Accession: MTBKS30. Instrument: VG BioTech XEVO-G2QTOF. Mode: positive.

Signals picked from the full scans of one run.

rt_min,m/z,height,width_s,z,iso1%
5.67,391.121,3.8e2,3,-,-
5.67,424.294,3.6e2,1,-,-
5.67,407.292,6.3e2,1,-,-
5.67,425.305,5.8e2,2,-,-
5.67,158.961,6.9e2,8,-,-
5.67,158.003,6.6e2,5,-,-
5.67,443.314,6.3e2,1,-,-
5.67,503.256,3.8e2,1,-,-
5.67,139.111,3.6e2,1,-,-
5.68,535.253,4.8e2,2,-,-
5.68,406.205,8.8e2,3,-,-
5.68,551.227,3.9e2,1,-,-
5.68,577.304,3.7e2,1,-,-
5.69,595.314,8.0e2,1,-,-
5.69,525.275,7.4e2,1,-,-
5.69,112.017,4.6e2,3,-,-
5.69,453.257,4.0e2,1,1,32
5.69,520.292,1.0e3,1,1,35
5.69,546.307,5.3e2,2,-,-
5.69,541.222,5.8e2,2,-,-
5.69,435.248,3.7e2,1,-,-
5.69,587.338,4.0e2,1,1,49
5.69,520.288,9.8e2,2,1,36
5.70,407.291,6.4e2,2,-,-
5.70,365.144,4.1e2,1,1,33
5.70,299.175,3.7e2,1,-,-
5.70,525.260,5.7e2,4,-,-
5.70,431.220,3.8e2,1,-,-
5.70,549.317,5.8e2,1,-,-
5.70,300.167,4.7e2,1,-,-
5.70,987.508,3.9e2,1,-,-
5.70,317.175,5.6e2,4,-,-
5.71,365.141,5.7e2,3,-,-
5.71,281.154,6.6e2,3,-,-
5.71,443.309,4.5e2,1,-,-
5.71,535.238,7.9e2,2,1,38
5.71,449.233,1.0e3,3,-,-
5.71,989.527,5.0e2,1,1,56
5.71,452.254,4.7e2,2,-,-
5.71,471.267,4.4e2,1,-,-
5.71,524.261,3.9e2,2,-,-
5.72,767.388,7.2e2,2,1,39
5.72,487.259,6.9e2,3,-,-
5.72,707.346,4.6e2,2,-,-
5.72,707.368,9.6e2,3,1,51
5.72,467.245,8.8e2,2,1,45
5.72,989.513,4.9e2,2,1,57
5.72,990.535,3.7e2,2,-,-
5.74,549.214,8.2e2,3,-,-
5.74,405.280,6.3e2,3,1,32
5.74,602.261,5.7e2,2,-,-
5.74,433.238,9.4e2,3,-,-
5.74,1071.491,5.6e2,2,1,69
5.75,283.170,6.9e2,3,-,-
5.75,569.234,5.1e2,3,-,-
5.75,1090.487,4.4e2,2,-,-
5.75,424.289,3.8e2,5,-,-
5.75,130.009,3.5e2,2,-,-
5.76,549.223,8.0e2,1,-,-
5.76,1071.480,4.3e2,1,-,-
5.76,111.020,1.0e3,4,-,-
5.76,576.307,4.2e2,1,1,36
5.76,1171.474,4.1e2,1,-,-
5.77,283.166,4.8e2,1,-,-
5.77,171.103,5.2e2,1,-,-
5.77,112.017,4.1e2,2,-,-
5.78,1087.516,5.4e2,1,1,58
5.78,283.172,5.7e2,1,-,-
5.78,1088.476,4.3e2,1,-,-
5.78,265.160,3.9e2,0,-,-
5.79,1017.477,6.1e2,0,-,-
5.79,585.243,3.6e2,2,-,-
5.79,1074.518,5.1e2,1,1,35
5.79,171.099,1.0e3,1,-,-
5.80,955.533,4.4e2,1,-,-
5.80,630.299,6.1e2,3,1,36
5.80,1187.464,3.9e2,1,-,-
5.80,603.264,3.9e2,1,-,-
5.80,1154.453,5.2e2,1,-,-
5.80,999.490,3.6e2,1,-,-
5.81,1097.447,6.3e2,1,-,-
5.81,1056.488,4.6e2,1,1,30
5.81,974.538,4.6e2,1,-,-
5.81,999.453,8.3e2,1,-,-
5.81,1116.414,6.2e2,1,-,-
5.81,1098.420,5.8e2,3,-,-
5.81,171.102,5.2e2,1,-,-
5.81,383.141,4.2e2,1,-,-
5.81,1462.083,3.9e2,1,-,-
5.81,1154.463,6.5e2,0,-,-
5.81,471.266,6.3e2,2,-,-
5.81,416.236,6.3e2,1,-,-
5.81,1161.448,4.6e2,1,-,-
5.81,1116.450,6.9e2,1,-,-
5.81,938.511,5.5e2,4,-,-
5.81,937.520,5.4e2,1,-,-
5.81,109.065,4.2e2,4,-,-
5.81,453.257,4.1e2,3,-,-
5.81,1117.431,3.8e2,0,-,-
5.81,1037.488,8.5e2,1,-,-
5.81,1074.502,7.5e2,1,-,-
5.81,955.521,6.8e2,1,-,-
5.81,1404.607,4.8e2,1,-,-
5.82,602.264,1.0e3,5,-,-
5.82,999.465,7.7e2,1,-,-
5.82,1092.495,7.3e2,1,-,-
5.82,471.261,7.0e2,2,-,-
5.82,124.083,6.9e2,8,-,-
5.82,1170.948,6.1e2,1,-,-
5.82,1074.533,5.8e2,1,-,-
5.82,382.140,7.1e2,2,-,-
5.82,397.213,6.9e2,1,-,-
5.82,991.533,4.6e2,1,-,-
5.82,974.554,3.6e2,1,-,-
5.82,1073.477,7.6e2,2,-,-
5.82,1116.429,6.7e2,1,-,-
5.82,612.280,5.2e2,1,-,-
5.82,1462.585,4.5e2,1,1,58
5.82,126.099,9.1e2,6,-,-
5.82,974.525,7.8e2,2,-,-
5.82,1136.437,5.4e2,1,-,-
5.82,1000.452,4.6e2,3,-,-
5.82,363.126,4.1e2,1,-,-
5.82,1160.448,4.0e2,1,-,-
5.82,284.171,4.2e2,3,-,-
5.82,1038.497,3.5e2,2,-,-
5.83,1074.477,4.4e2,2,1,44
5.83,1115.475,3.6e2,3,-,-
5.83,937.510,9.3e2,4,-,-
5.83,1037.471,7.6e2,2,1,66
5.83,955.540,5.9e2,1,-,-
5.83,1413.111,5.8e2,2,-,-
5.83,736.298,4.8e2,2,-,-
5.83,1174.476,4.7e2,2,-,-
5.83,1154.441,4.3e2,1,-,-
5.83,1037.512,4.2e2,1,-,-
5.83,1462.570,4.1e2,1,-,-
5.83,999.454,6.2e2,1,-,-
5.83,1160.955,5.0e2,2,-,-
5.83,612.292,3.5e2,2,-,-
5.83,532.323,4.7e2,1,-,-
5.83,983.391,4.0e2,1,-,-
5.83,1115.431,1.0e3,2,-,-
5.83,1154.480,6.0e2,1,1,21
5.84,107.085,9.7e2,1,-,-
5.84,1115.416,7.1e2,2,-,-
5.84,1056.503,5.6e2,3,-,-
5.84,956.514,4.2e2,1,-,-
5.84,965.373,3.7e2,1,-,-
5.84,171.090,7.5e2,4,-,-
5.84,956.525,4.1e2,1,1,38
5.84,901.483,3.5e2,2,-,-
5.84,1135.477,8.0e2,1,-,-
5.84,1413.601,7.2e2,2,-,-
5.84,416.227,6.4e2,1,-,-
5.84,1161.464,4.6e2,3,-,-
5.84,1169.968,1.0e3,5,-,-
5.84,533.214,9.8e2,1,-,-
5.84,736.317,8.7e2,1,-,-
5.84,95.087,4.6e2,1,-,-
5.84,1154.457,5.5e2,1,-,-
5.84,1115.454,5.0e2,3,-,-
5.85,1153.481,1.1e3,1,-,-
5.85,1173.501,8.1e2,2,-,-
5.85,630.293,5.2e2,2,-,-
5.85,284.172,5.1e2,2,-,-
5.85,983.377,4.1e2,2,-,-
5.85,973.546,8.4e2,2,-,-
5.85,1097.423,7.1e2,1,-,-
5.85,1116.444,4.6e2,2,-,-
5.85,1462.074,4.1e2,1,1,92
5.85,1405.097,4.0e2,1,-,-
5.85,955.515,7.6e2,3,-,-
5.85,319.190,7.4e2,3,-,-
5.85,991.535,6.2e2,0,-,-
5.85,1422.117,3.6e2,1,-,-
5.85,1136.443,5.0e2,1,-,-
5.85,1154.479,4.5e2,0,-,-
5.85,265.159,9.2e2,5,1,17
5.85,974.548,7.9e2,1,-,-
5.85,1404.596,5.3e2,2,-,-
5.85,532.323,4.9e2,1,-,-
5.85,571.227,4.0e2,2,-,-
5.86,151.075,8.2e2,4,-,-
5.86,1115.434,8.2e2,1,-,-
5.86,1170.973,5.0e2,3,-,-
5.86,937.538,4.4e2,1,-,-
5.86,1413.613,4.2e2,1,-,-
5.86,363.126,3.8e2,2,-,-
5.86,1453.082,3.7e2,1,-,-
5.86,1120.991,3.9e2,2,-,-
5.86,397.219,4.1e2,1,-,-
5.86,1412.595,4.5e2,2,1,98
5.86,1414.108,3.5e2,1,-,-
5.86,1018.475,7.4e2,1,-,-
5.86,1404.094,4.8e2,2,-,-
5.86,1160.945,4.5e2,1,1,46
5.86,991.561,4.2e2,1,-,-
5.86,95.085,4.1e2,4,-,-
5.86,1154.441,3.9e2,1,-,-
5.87,452.250,1.0e3,2,-,-
5.87,973.511,6.3e2,2,-,-
5.87,416.228,4.5e2,2,-,-
5.87,1037.475,8.8e2,1,-,-
5.87,533.204,5.2e2,3,-,-
5.87,107.086,8.8e2,4,-,-
5.87,382.138,8.5e2,4,-,-
5.87,302.182,5.1e2,2,-,-
5.87,919.512,4.2e2,1,-,-
5.87,1093.516,3.8e2,1,-,-
5.87,1462.070,3.7e2,2,-,-
5.87,471.264,5.1e2,1,1,19
5.87,1413.105,4.8e2,2,-,-
5.87,1056.492,3.9e2,1,-,-
5.87,1074.512,1.1e3,3,-,-
5.87,551.213,5.4e2,1,-,-
5.88,1018.462,5.1e2,1,-,-
5.88,1404.575,3.8e2,1,-,-
5.88,1037.489,6.6e2,1,-,-
5.88,415.238,6.6e2,1,-,-
5.88,471.272,6.3e2,1,-,-
5.88,630.302,6.1e2,1,-,-
5.88,991.535,4.5e2,1,1,58
5.88,602.267,9.7e2,1,-,-
5.88,938.520,3.8e2,1,-,-
5.88,1153.483,8.2e2,1,-,-
5.89,109.065,3.8e2,1,-,-
5.89,991.547,6.1e2,1,-,-
5.89,937.503,5.3e2,2,-,-
5.89,1153.429,7.2e2,1,-,-
5.89,1037.470,5.4e2,2,-,-
5.89,125.060,4.7e2,3,-,-
5.89,1135.442,1.0e3,1,-,-
5.89,1169.984,4.6e2,1,-,-
5.89,551.229,4.3e2,1,-,-
5.89,602.262,9.8e2,4,1,51
5.89,1055.468,4.9e2,2,-,-
5.90,453.268,3.5e2,1,-,-
5.90,265.157,6.3e2,1,-,-
5.90,630.292,6.0e2,2,-,-
5.90,171.097,3.8e2,1,-,-
5.90,453.259,3.8e2,1,-,-
5.90,488.274,8.7e2,2,-,-
5.90,449.233,7.7e2,1,-,-
5.90,471.271,5.8e2,1,-,-
5.90,95.086,3.8e2,3,-,-
5.90,1135.456,8.7e2,2,1,28
5.90,1074.488,4.1e2,1,-,-
5.90,612.296,3.9e2,1,-,-
5.91,735.298,7.7e2,1,-,-
5.91,1036.510,4.0e2,1,1,45
5.91,602.280,3.6e2,1,-,-
5.91,265.160,7.0e2,1,-,-
5.91,513.199,5.7e2,3,1,30
5.91,151.072,4.5e2,2,-,-
5.91,973.527,3.7e2,1,1,98
5.92,550.226,1.0e3,2,-,-
5.92,1153.465,6.6e2,1,-,-
5.92,551.219,4.5e2,1,-,-
5.92,1091.486,6.5e2,2,-,-
5.92,488.266,6.3e2,2,-,-
5.92,171.097,5.0e2,1,-,-
5.92,1173.487,4.2e2,1,-,-
5.93,973.519,3.8e2,0,-,-
5.93,382.142,4.9e2,2,-,-
5.93,452.255,4.0e2,1,-,-
5.93,1054.495,8.5e2,1,-,-
5.94,532.199,4.7e2,1,-,-
5.94,283.168,9.0e2,2,-,-
5.94,1091.531,5.6e2,1,-,-
5.95,1090.515,9.1e2,1,-,-
5.95,1071.495,9.9e2,1,-,-
5.95,112.018,3.6e2,2,-,-
5.96,469.270,4.6e2,2,-,-
5.96,602.259,5.8e2,1,-,-
5.97,158.002,6.5e2,2,-,-
5.97,293.208,3.9e2,1,-,-
5.97,275.203,3.9e2,1,-,-
5.98,381.132,7.7e2,3,-,-
5.99,549.209,5.6e2,1,-,-
6.01,485.248,5.8e2,1,-,-
6.01,568.227,7.1e2,1,-,-
6.03,520.288,1.0e3,1,-,-
6.03,299.164,9.2e2,1,-,-
6.03,110.019,3.8e2,2,-,-
6.04,1005.516,9.6e2,1,-,-
6.04,541.217,4.3e2,2,-,-
6.04,533.219,6.1e2,3,-,-
6.04,1006.518,5.7e2,1,1,33
6.04,449.232,4.7e2,3,1,31
6.05,281.153,8.2e2,2,-,-
6.05,548.316,7.2e2,1,-,-
6.05,381.139,4.6e2,1,-,-
6.06,193.122,5.6e2,2,-,-
6.06,170.091,4.6e2,1,-,-
6.06,211.133,9.5e2,3,-,-
6.07,193.125,5.3e2,2,-,-
6.07,299.166,4.6e2,1,-,-
6.07,520.281,3.6e2,1,-,-
6.08,533.224,6.6e2,1,-,-
6.09,535.239,5.2e2,1,-,-
6.09,158.961,8.2e2,4,-,-
6.09,535.227,5.1e2,1,-,-
6.11,130.008,3.5e2,4,-,-
6.11,535.236,5.1e2,1,-,-
6.12,470.262,6.3e2,1,-,-
6.12,123.080,3.6e2,1,-,-
6.13,284.171,5.9e2,1,-,-
6.13,451.244,3.7e2,2,-,-
6.13,158.003,8.8e2,11,-,-
6.13,470.268,5.8e2,1,-,-
6.13,1011.492,4.8e2,1,-,-
6.14,1012.490,4.2e2,1,-,-
6.14,530.308,4.4e2,2,1,29
6.14,1011.484,6.6e2,1,-,-
6.15,470.262,7.0e2,2,-,-
6.15,123.080,4.2e2,2,-,-
6.15,451.248,4.7e2,4,1,42
6.15,171.080,3.8e2,1,-,-
6.15,975.528,5.0e2,2,-,-
6.15,533.328,4.9e2,1,-,-
6.15,569.251,4.2e2,1,-,-
6.16,525.221,4.4e2,1,-,-
6.16,551.219,3.9e2,1,-,-
6.16,549.196,4.2e2,1,-,-
6.16,265.160,4.4e2,2,-,-
6.17,532.328,9.8e2,5,-,-
6.17,530.312,4.1e2,1,-,-
6.17,568.229,5.5e2,3,-,-
6.18,570.246,6.9e2,3,-,-
6.18,1073.522,3.7e2,1,-,-
6.18,550.227,3.9e2,1,-,-
6.18,284.172,3.6e2,1,-,-
6.18,397.131,5.1e2,3,-,-
6.19,381.140,3.7e2,1,-,-
6.19,226.179,5.8e2,2,-,-
6.20,397.143,4.2e2,0,-,-
6.20,471.276,9.2e2,1,-,-
6.21,158.005,6.3e2,1,-,-
6.21,586.258,3.6e2,1,-,-
6.22,453.261,8.0e2,1,-,-
6.22,586.270,5.8e2,1,1,47
6.22,437.267,3.6e2,1,-,-
6.22,535.233,4.4e2,2,-,-
6.22,569.247,6.9e2,1,1,44
6.22,436.259,6.8e2,3,-,-
6.23,607.197,6.2e2,1,-,-
6.23,1155.481,5.5e2,2,1,54
6.23,1021.497,5.5e2,1,-,-
6.23,389.250,4.4e2,1,-,-
6.23,417.242,7.6e2,4,-,-
6.23,171.090,4.8e2,2,-,-
6.23,1041.531,4.1e2,3,-,-
6.23,1040.512,9.7e2,1,-,-
6.23,425.269,6.5e2,4,-,-
6.23,1119.471,5.3e2,2,-,-
6.23,515.210,6.7e2,3,-,-
6.23,614.302,5.8e2,2,-,-
6.23,436.251,5.5e2,2,-,-
6.23,1155.498,4.5e2,3,1,68
6.23,1021.507,4.4e2,3,-,-
6.24,1058.559,5.0e2,3,-,-
6.24,1119.439,3.7e2,2,-,-
6.24,1059.544,5.7e2,2,-,-
6.24,1003.490,5.7e2,3,1,45
6.24,586.278,6.7e2,3,-,-
6.24,515.203,5.7e2,3,-,-
6.26,453.260,1.0e3,1,-,-
6.26,607.203,6.0e2,3,1,41
6.26,1040.478,4.1e2,3,-,-
6.26,553.236,8.9e2,4,-,-
6.27,454.269,4.1e2,1,-,-
6.27,586.272,6.9e2,0,-,-
6.27,267.173,6.1e2,3,-,-
6.27,607.197,4.7e2,1,-,-
6.28,365.139,6.6e2,3,-,-
6.28,1055.508,4.2e2,1,-,-
6.28,267.178,4.9e2,4,-,-
6.29,505.192,5.1e2,1,-,-
6.29,549.214,1.0e3,2,-,-
6.30,363.125,4.0e2,1,-,-
6.31,505.186,5.1e2,2,-,-
6.31,158.961,7.1e2,4,-,-
6.31,567.229,5.0e2,4,-,-
6.31,363.128,3.9e2,1,-,-
6.33,295.226,3.6e2,2,-,-
6.34,532.328,4.0e2,2,-,-
6.34,267.174,6.5e2,1,-,-
6.34,551.226,4.7e2,1,-,-
6.35,506.319,8.0e2,1,-,-
6.35,472.278,4.8e2,1,-,-
6.35,1015.516,3.9e2,2,-,-
6.36,978.561,8.0e2,1,-,-
6.36,286.186,4.8e2,2,-,-
6.36,507.321,3.8e2,2,-,-
6.36,534.341,7.9e2,3,-,-
6.36,506.303,5.5e2,2,-,-
6.37,977.577,1.1e3,2,1,70
6.37,158.960,7.8e2,4,-,-
6.37,435.251,5.8e2,1,-,-
